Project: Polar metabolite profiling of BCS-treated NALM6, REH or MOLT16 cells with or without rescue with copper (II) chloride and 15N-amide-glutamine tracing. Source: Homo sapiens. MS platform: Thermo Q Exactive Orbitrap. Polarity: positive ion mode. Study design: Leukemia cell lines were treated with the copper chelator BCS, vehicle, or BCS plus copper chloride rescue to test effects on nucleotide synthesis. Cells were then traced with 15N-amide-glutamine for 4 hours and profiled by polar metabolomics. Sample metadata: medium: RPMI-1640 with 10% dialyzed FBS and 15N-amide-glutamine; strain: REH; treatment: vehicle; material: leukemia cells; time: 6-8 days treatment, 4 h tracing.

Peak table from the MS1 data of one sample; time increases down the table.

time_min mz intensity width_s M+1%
19.15 85.219 2.0e5 20 -
19.15 803.281 2.0e5 12 -
19.15 234.076 2.0e5 39 -
19.17 907.776 7.5e5 16 -
19.17 667.791 6.0e5 20 -
19.17 129.139 5.8e5 227 -
19.17 625.784 5.2e5 19 -
19.17 404.885 4.7e5 29 -
19.17 635.319 4.1e5 13 -
19.17 740.781 4.0e5 19 -
19.17 234.933 3.7e5 15 -
19.17 976.661 2.8e5 14 -
19.17 708.308 2.8e5 19 -
19.17 147.169 2.6e5 42 -
19.17 542.323 2.5e5 9 -
19.17 571.347 2.3e5 22 -
19.17 423.879 1.5e5 9 -
19.17 88.022 1.4e5 23 -
19.20 234.819 2.6e5 22 -
19.20 918.765 2.4e5 9 -
19.20 358.879 2.3e5 38 -
19.20 750.296 1.8e5 26 -
19.20 721.774 1.6e5 13 -
19.22 128.938 5.2e5 26 -
19.22 128.964 4.3e5 25 -
19.22 709.780 4.1e5 14 -
19.22 751.767 2.7e5 9 -
19.22 292.907 2.5e5 33 -
19.22 378.878 2.4e5 12 -
19.22 296.908 1.8e5 10 -
19.22 273.167 1.8e5 22 -
19.22 296.130 1.6e5 51 -
19.22 163.133 1.5e5 53 -
19.24 84.964 4.6e5 9 -
19.24 298.921 2.7e5 28 -
19.24 398.839 2.7e5 29 -
19.24 170.097 2.5e5 55 -
19.24 203.223 2.5e5 80 -
19.24 280.135 2.2e5 17 -
19.24 294.872 1.9e5 32 -
